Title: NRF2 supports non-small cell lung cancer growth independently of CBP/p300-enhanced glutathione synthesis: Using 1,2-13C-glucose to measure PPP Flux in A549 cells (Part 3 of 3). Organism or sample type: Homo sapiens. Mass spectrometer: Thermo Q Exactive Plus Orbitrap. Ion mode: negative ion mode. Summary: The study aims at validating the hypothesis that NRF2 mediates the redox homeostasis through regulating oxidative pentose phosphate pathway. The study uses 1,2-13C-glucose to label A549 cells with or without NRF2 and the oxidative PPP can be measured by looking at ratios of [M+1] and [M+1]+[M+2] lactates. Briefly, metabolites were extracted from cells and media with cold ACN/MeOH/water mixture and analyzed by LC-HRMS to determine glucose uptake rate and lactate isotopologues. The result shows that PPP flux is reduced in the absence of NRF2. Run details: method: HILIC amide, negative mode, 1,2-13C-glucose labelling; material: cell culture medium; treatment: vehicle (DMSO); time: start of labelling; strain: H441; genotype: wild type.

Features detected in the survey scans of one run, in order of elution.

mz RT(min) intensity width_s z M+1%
381.881 3.61 1.5e5 8 - -
209.004 3.61 7.6e4 13 - -
152.999 3.62 1.0e5 2 - -
146.971 3.62 7.8e4 5 - -
201.905 3.62 6.6e4 1 - -
281.983 3.62 6.6e4 3 - -
106.040 3.62 1.0e6 1 - -
146.959 3.63 8.2e4 3 - -
117.927 3.64 8.8e5 8 - -
119.946 3.64 1.8e5 7 - -
432.084 3.64 1.8e5 6 1 28
159.938 3.64 1.6e5 5 - -
122.023 3.64 7.6e4 2 - -
216.994 3.64 6.6e4 3 - -
137.026 3.64 6.1e4 4 - -
101.034 3.64 5.8e4 17 - -
217.011 3.64 1.8e5 2 - -
170.045 3.64 9.5e4 2 - -
147.022 3.64 8.0e4 7 - -
109.039 3.64 4.8e5 1 - -
122.035 3.64 2.5e5 2 - -
82.028 3.64 2.5e5 56 - -
95.024 3.64 2.3e5 2 - -
111.019 3.64 1.7e5 8 - -
124.050 3.64 1.6e5 2 - -
116.024 3.64 1.6e5 41 - -
134.035 3.64 1.5e5 2 - -
107.035 3.64 1.5e5 2 - -
125.034 3.64 1.4e5 2 - -
136.050 3.64 1.3e5 2 - -
119.024 3.64 9.4e4 1 - -
113.034 3.64 8.8e4 3 - -
139.050 3.64 8.4e4 2 - -
120.055 3.64 8.2e4 2 - -
155.045 3.64 8.1e4 1 - -
93.008 3.64 7.9e4 2 - -
110.023 3.64 7.3e4 3 - -
138.030 3.64 6.0e4 2 - -
91.029 3.65 7.0e5 31 - -
147.962 3.65 8.5e4 16 - -
96.975 3.65 6.8e4 3 - -
116.933 3.65 2.7e5 2 - -
141.010 3.66 1.9e5 4 - -
248.844 3.66 1.7e5 3 - -
146.907 3.66 1.3e5 3 - -
116.971 3.66 1.2e5 8 - -
434.051 3.66 8.3e4 6 - -
284.056 3.67 1.5e5 4 - -
196.903 3.67 1.1e5 6 - -
154.994 3.67 8.4e4 3 - -
117.018 3.68 8.7e5 3 - -
141.069 3.68 2.3e5 7 - -
141.020 3.68 1.9e5 16 - -
125.899 3.68 1.8e5 2 - -
249.099 3.68 1.8e5 8 - -
159.029 3.68 1.6e5 5 - -
217.011 3.68 1.3e5 2 - -
121.040 3.68 1.2e5 1 - -
217.106 3.68 8.5e4 13 - -
128.003 3.68 1.1e5 21 - -
363.558 3.68 8.1e4 3 - -
61.032 3.68 7.6e4 8 - -
208.524 3.68 6.1e4 5 - -
234.921 3.68 5.7e4 9 - -
446.099 3.69 9.8e4 4 - -
109.039 3.69 3.5e5 1 - -
217.011 3.70 1.3e5 2 - -
117.018 3.71 1.0e6 2 - -
125.899 3.71 2.0e5 5 - -
418.057 3.71 1.5e5 10 - -
148.969 3.71 1.3e5 15 - -
363.057 3.71 1.1e5 5 - -
197.008 3.71 6.7e4 9 - -
211.097 3.71 5.7e4 5 - -
173.045 3.71 9.1e5 4 1 8
140.962 3.71 2.4e5 4 - -
140.985 3.71 2.3e5 3 - -
141.010 3.71 2.0e5 11 - -
248.847 3.71 1.9e5 4 - -
190.883 3.71 1.2e5 2 - -
448.078 3.71 1.2e5 2 - -
301.035 3.71 9.4e4 10 - -
292.891 3.71 7.6e4 2 - -
149.993 3.71 6.9e4 5 - -
309.052 3.71 6.9e4 6 - -
94.029 3.71 6.5e4 19 - -
95.951 3.72 1.8e5 10 - -
415.075 3.72 1.3e5 7 2 64
355.065 3.72 1.2e5 7 - -
129.018 3.72 1.2e5 25 - -
216.992 3.72 9.9e4 36 - -
216.899 3.72 7.7e4 5 - -
199.987 3.72 7.2e4 6 - -
295.264 3.72 5.8e4 22 - -
188.056 3.72 1.4e5 4 - -
346.260 3.72 6.0e4 13 - -
98.023 3.73 6.0e5 1 - -
71.013 3.73 1.7e5 18 - -
101.980 3.73 9.3e4 24 - -
141.010 3.73 2.3e5 3 - -
273.891 3.73 6.0e4 3 - -
68.013 3.74 7.3e5 1 - -
75.007 3.74 6.1e5 1 - -
106.040 3.74 4.8e5 2 - -
129.055 3.74 4.6e5 52 - -
97.039 3.74 1.6e5 3 - -
113.034 3.74 1.5e5 3 - -
143.914 3.74 1.4e5 4 - -
93.008 3.74 8.8e4 2 - -
121.039 3.74 8.5e4 2 - -
86.023 3.74 7.3e4 4 - -
134.035 3.74 6.8e4 3 - -
178.983 3.74 5.7e4 7 - -
159.065 3.74 2.2e5 5 - -
134.864 3.74 8.1e4 4 - -
162.939 3.74 7.6e4 12 - -
102.055 3.74 5.7e4 24 - -
117.018 3.75 9.8e5 2 - -
124.000 3.75 6.6e5 21 - -
165.021 3.75 9.0e4 22 - -
60.017 3.75 8.9e4 4 - -
82.040 3.75 7.5e4 12 - -
274.980 3.75 5.9e4 4 - -
65.997 3.75 1.5e5 3 - -
218.998 3.75 1.1e5 25 - -
346.551 3.75 9.1e4 2 - -
153.029 3.75 8.6e4 8 - -
98.023 3.76 1.2e6 1 - -
68.013 3.76 7.8e5 1 - -
72.992 3.76 3.4e5 1 - -
106.040 3.76 3.1e5 1 - -
85.003 3.76 2.7e5 1 - -
92.024 3.76 2.5e5 1 - -
66.008 3.76 2.1e5 1 - -
114.018 3.76 2.0e5 3 - -
102.018 3.76 1.9e5 2 - -
99.019 3.76 1.9e5 1 - -
96.008 3.76 1.7e5 4 - -
100.003 3.76 1.5e5 5 - -
116.034 3.76 1.4e5 1 - -
327.057 3.76 1.4e5 14 - -
120.019 3.76 9.1e4 32 - -
115.050 3.76 7.9e4 3 - -
125.899 3.76 2.0e5 3 - -
197.118 3.76 6.1e4 8 - -
87.019 3.76 6.0e4 7 - -
297.153 3.76 5.7e4 7 - -
115.002 3.76 2.6e5 157 - -
141.070 3.76 2.1e5 5 - -
249.100 3.76 1.8e5 5 - -
171.873 3.76 1.5e5 21 - -
248.990 3.76 9.7e4 15 - -
141.054 3.76 7.9e4 2 - -
217.106 3.76 7.1e4 6 - -
183.102 3.76 6.2e4 13 - -
144.065 3.76 5.7e4 12 - -
60.031 3.77 1.6e5 5 - -
143.034 3.77 6.2e4 8 - -
130.930 3.77 7.3e4 13 - -
181.034 3.77 6.4e4 5 - -
147.022 3.77 5.7e4 6 - -
187.060 3.78 1.5e5 7 - -
116.971 3.78 1.0e5 5 - -
152.985 3.78 7.5e4 3 - -
137.026 3.78 5.9e4 5 - -
85.028 3.78 1.3e5 5 - -
401.078 3.78 1.1e5 12 - -
169.876 3.79 3.2e5 10 - -
283.028 3.79 1.2e5 17 - -
402.085 3.79 6.4e4 3 - -
420.072 3.79 2.9e5 10 - -
364.727 3.79 6.7e4 7 - -
135.970 3.79 5.4e5 15 - -
167.877 3.79 3.9e5 51 - -
138.987 3.79 6.9e4 18 - -
309.280 3.79 6.1e4 3 - -
299.006 3.80 8.3e5 69 - -
141.011 3.80 2.0e5 2 - -
350.067 3.80 6.5e4 3 - -
223.037 3.80 8.0e5 10 - -
299.056 3.80 3.6e5 6 1 21
140.985 3.80 2.4e5 28 - -
61.971 3.80 1.9e5 3 - -
248.847 3.80 1.7e5 8 - -
141.023 3.80 9.1e4 17 - -
179.047 3.80 8.2e4 2 - -
137.939 3.80 8.0e4 5 - -
216.900 3.80 7.2e4 7 - -
328.071 3.80 7.2e4 10 - -
281.983 3.80 6.9e4 21 - -
321.064 3.80 6.5e4 7 - -
185.045 3.80 5.7e4 9 - -
145.049 3.81 1.1e6 7 - -
220.995 3.81 3.3e5 111 - -
143.990 3.81 2.5e5 38 - -
140.962 3.81 2.3e5 4 - -
203.022 3.81 2.0e5 32 - -
217.011 3.81 1.4e5 6 - -
135.055 3.81 9.4e4 3 - -
122.023 3.81 8.7e4 5 - -
